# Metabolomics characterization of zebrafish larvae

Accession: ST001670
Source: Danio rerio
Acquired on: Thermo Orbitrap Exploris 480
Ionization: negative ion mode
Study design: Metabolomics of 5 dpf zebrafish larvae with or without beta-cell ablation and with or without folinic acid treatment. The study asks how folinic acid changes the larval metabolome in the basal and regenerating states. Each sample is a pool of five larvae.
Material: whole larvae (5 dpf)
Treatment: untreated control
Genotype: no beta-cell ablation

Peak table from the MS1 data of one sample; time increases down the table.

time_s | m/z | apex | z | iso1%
436 | 231.968 | 2.4e5 | - | -
436 | 377.166 | 2.3e5 | - | -
436 | 185.028 | 2.2e5 | - | -
436 | 233.963 | 2.1e5 | - | -
436 | 451.220 | 2.0e5 | - | -
436 | 310.036 | 2.0e5 | - | -
436 | 168.991 | 1.9e5 | - | -
436 | 263.071 | 1.7e5 | - | -
436 | 343.139 | 1.7e5 | - | -
436 | 373.173 | 1.6e5 | - | -
436 | 156.997 | 1.6e5 | - | -
436 | 352.064 | 1.5e5 | - | -
436 | 360.141 | 1.5e5 | - | -
436 | 380.023 | 1.5e5 | - | -
436 | 244.130 | 1.4e5 | - | -
436 | 254.004 | 1.1e5 | - | -
436 | 530.247 | 1.1e5 | - | -
436 | 243.099 | 9.4e4 | - | -
436 | 336.057 | 8.8e4 | - | -
436 | 262.057 | 8.7e4 | - | -
436 | 421.587 | 8.5e4 | - | -
436 | 386.965 | 8.1e4 | - | -
436 | 168.982 | 7.7e4 | - | -
436 | 174.954 | 7.4e4 | - | -
436 | 392.565 | 6.8e4 | - | -
436 | 368.059 | 6.1e4 | - | -
436 | 506.058 | 6.1e4 | - | -
436 | 425.046 | 5.8e4 | - | -
436 | 332.146 | 5.8e4 | - | -
436 | 162.893 | 5.2e4 | - | -
437 | 333.049 | 4.4e5 | - | -
437 | 121.030 | 3.1e5 | - | -
437 | 285.945 | 2.9e5 | - | -
437 | 507.061 | 2.8e5 | - | -
437 | 479.085 | 2.6e5 | - | -
437 | 491.106 | 2.6e5 | - | -
437 | 323.029 | 1.7e5 | - | -
437 | 440.080 | 1.4e5 | - | -
437 | 295.094 | 1.2e5 | - | -
437 | 687.284 | 8.7e4 | - | -
438 | 441.041 | 5.6e5 | - | -
438 | 134.049 | 4.0e5 | - | -
438 | 325.068 | 2.0e5 | - | -
438 | 440.037 | 9.4e4 | - | -
438 | 93.009 | 5.1e5 | - | -
438 | 493.071 | 5.1e5 | - | -
438 | 285.114 | 5.0e5 | - | -
438 | 302.148 | 4.9e5 | - | -
438 | 154.975 | 4.4e5 | - | -
438 | 184.986 | 4.1e5 | - | -
438 | 361.061 | 4.0e5 | - | -
438 | 416.075 | 3.5e5 | - | -
438 | 193.035 | 3.0e5 | - | -
438 | 297.086 | 2.8e5 | - | -
438 | 316.091 | 2.6e5 | - | -
438 | 432.030 | 2.5e5 | - | -
438 | 83.025 | 1.9e5 | - | -
438 | 491.055 | 1.8e5 | - | -
438 | 358.084 | 1.6e5 | - | -
438 | 347.040 | 1.6e5 | - | -
438 | 147.043 | 1.5e5 | - | -
438 | 238.964 | 1.2e5 | - | -
438 | 268.974 | 1.1e5 | - | -
438 | 175.947 | 1.0e5 | - | -
438 | 267.962 | 9.5e4 | - | -
438 | 266.005 | 8.2e4 | - | -
438 | 301.144 | 7.9e4 | - | -
438 | 490.096 | 6.9e4 | - | -
439 | 404.054 | 4.7e5 | - | -
439 | 336.131 | 2.1e5 | 2 | 41
439 | 367.955 | 2.0e5 | - | -
439 | 332.006 | 1.7e5 | - | -
439 | 673.269 | 1.6e5 | - | -
439 | 517.113 | 1.4e5 | - | -
439 | 481.013 | 1.3e5 | - | -
439 | 221.053 | 1.2e5 | - | -
439 | 382.140 | 1.1e5 | - | -
439 | 363.096 | 9.6e4 | - | -
439 | 637.058 | 8.8e4 | - | -
439 | 488.045 | 8.5e4 | - | -
439 | 360.058 | 7.1e4 | - | -
440 | 418.040 | 5.3e5 | - | -
440 | 151.062 | 3.3e5 | - | -
440 | 289.995 | 3.3e5 | - | -
440 | 406.986 | 2.8e5 | - | -
440 | 326.989 | 2.5e5 | - | -
440 | 632.100 | 2.4e5 | - | -
440 | 154.064 | 2.4e5 | - | -
440 | 730.078 | 2.4e5 | - | -
440 | 714.994 | 2.3e5 | - | -
440 | 133.046 | 2.2e5 | - | -
440 | 285.069 | 2.1e5 | - | -
440 | 324.094 | 1.8e5 | - | -
440 | 257.142 | 1.8e5 | - | -
440 | 628.114 | 1.8e5 | - | -
440 | 531.098 | 1.7e5 | - | -
440 | 509.066 | 1.6e5 | - | -
440 | 216.051 | 1.4e5 | - | -
440 | 523.999 | 1.3e5 | - | -
440 | 357.082 | 1.3e5 | - | -
440 | 215.033 | 1.3e5 | - | -
440 | 285.058 | 1.2e5 | - | -
440 | 284.110 | 7.4e4 | - | -
441 | 249.033 | 3.2e5 | - | -
441 | 150.053 | 3.2e5 | - | -
441 | 196.062 | 1.1e5 | - | -
442 | 92.035 | 4.8e5 | - | -
442 | 88.040 | 4.3e5 | - | -
442 | 113.024 | 4.1e5 | - | -
442 | 130.062 | 3.7e5 | - | -
442 | 118.041 | 3.7e5 | - | -
442 | 74.024 | 3.2e5 | - | -
442 | 123.048 | 2.4e5 | - | -
442 | 111.020 | 8.9e4 | - | -
442 | 96.974 | 5.0e5 | - | -
442 | 282.050 | 4.7e5 | - | -
442 | 225.062 | 4.5e5 | - | -
442 | 120.981 | 4.0e5 | - | -
442 | 119.035 | 3.9e5 | - | -
442 | 105.038 | 3.6e5 | - | -
442 | 211.026 | 3.5e5 | - | -
442 | 167.066 | 3.5e5 | - | -
442 | 245.097 | 3.4e5 | - | -
442 | 239.077 | 3.1e5 | - | -
442 | 75.535 | 3.0e5 | - | -
442 | 709.124 | 3.0e5 | - | -
442 | 194.956 | 2.6e5 | - | -
442 | 581.089 | 2.5e5 | - | -
442 | 610.144 | 2.4e5 | - | -
442 | 807.101 | 2.3e5 | - | -
442 | 184.073 | 2.1e5 | - | -
442 | 289.986 | 2.1e5 | - | -
442 | 149.055 | 2.0e5 | - | -
442 | 143.035 | 2.0e5 | - | -
442 | 227.079 | 1.0e5 | - | -
444 | 282.118 | 3.8e5 | - | -
444 | 605.277 | 3.6e5 | - | -
444 | 400.652 | 2.3e5 | - | -
444 | 429.163 | 1.7e5 | - | -
444 | 642.092 | 1.7e5 | - | -
444 | 75.533 | 1.5e5 | - | -
444 | 286.129 | 1.2e5 | - | -
444 | 254.949 | 9.4e4 | - | -
444 | 269.968 | 4.8e5 | - | -
444 | 230.007 | 4.7e5 | - | -
444 | 160.061 | 4.2e5 | - | -
444 | 285.963 | 4.1e5 | - | -
444 | 498.089 | 3.9e5 | - | -
444 | 231.099 | 3.7e5 | - | -
444 | 555.120 | 3.3e5 | - | -
444 | 161.046 | 3.2e5 | - | -
444 | 196.923 | 3.1e5 | - | -
444 | 596.067 | 2.3e5 | - | -
444 | 71.014 | 2.3e5 | - | -
444 | 342.522 | 1.8e5 | - | -
444 | 223.065 | 1.2e5 | - | -
445 | 137.041 | 4.4e5 | - | -
445 | 142.975 | 3.1e5 | - | -
445 | 390.900 | 2.9e5 | - | -
445 | 112.052 | 2.0e5 | - | -
445 | 367.086 | 1.3e5 | - | -
445 | 242.123 | 1.1e5 | - | -
445 | 91.004 | 8.5e4 | - | -
446 | 160.038 | 1.0e5 | - | -
446 | 579.027 | 4.2e5 | - | -
446 | 261.073 | 3.8e5 | - | -
446 | 75.009 | 3.5e5 | - | -
446 | 619.214 | 3.1e5 | - | -
446 | 485.114 | 3.1e5 | - | -
446 | 432.043 | 2.8e5 | - | -
446 | 669.707 | 2.1e5 | - | -
446 | 351.091 | 2.1e5 | - | -
446 | 287.129 | 2.1e5 | - | -
446 | 886.104 | 2.0e5 | - | -
446 | 247.093 | 1.9e5 | - | -
446 | 103.015 | 1.7e5 | - | -
446 | 505.012 | 1.6e5 | - | -
446 | 413.016 | 1.5e5 | - | -
446 | 669.206 | 1.5e5 | - | -
446 | 241.012 | 1.3e5 | - | -
446 | 314.894 | 1.1e5 | - | -
447 | 196.951 | 5.4e5 | - | -
447 | 233.078 | 5.1e5 | - | -
447 | 787.126 | 5.0e5 | - | -
447 | 689.149 | 4.8e5 | - | -
447 | 493.010 | 4.4e5 | - | -
447 | 442.017 | 4.3e5 | - | -
447 | 266.055 | 4.0e5 | - | -
447 | 555.621 | 4.0e5 | - | -
447 | 283.070 | 3.9e5 | - | -
447 | 334.880 | 3.5e5 | - | -
447 | 520.004 | 3.3e5 | - | -
447 | 318.143 | 3.1e5 | - | -
447 | 236.903 | 3.0e5 | - | -
447 | 414.033 | 2.9e5 | - | -
447 | 770.117 | 2.9e5 | - | -
447 | 216.928 | 2.6e5 | - | -
447 | 184.002 | 2.6e5 | - | -
447 | 313.463 | 2.5e5 | - | -
447 | 361.452 | 2.3e5 | - | -
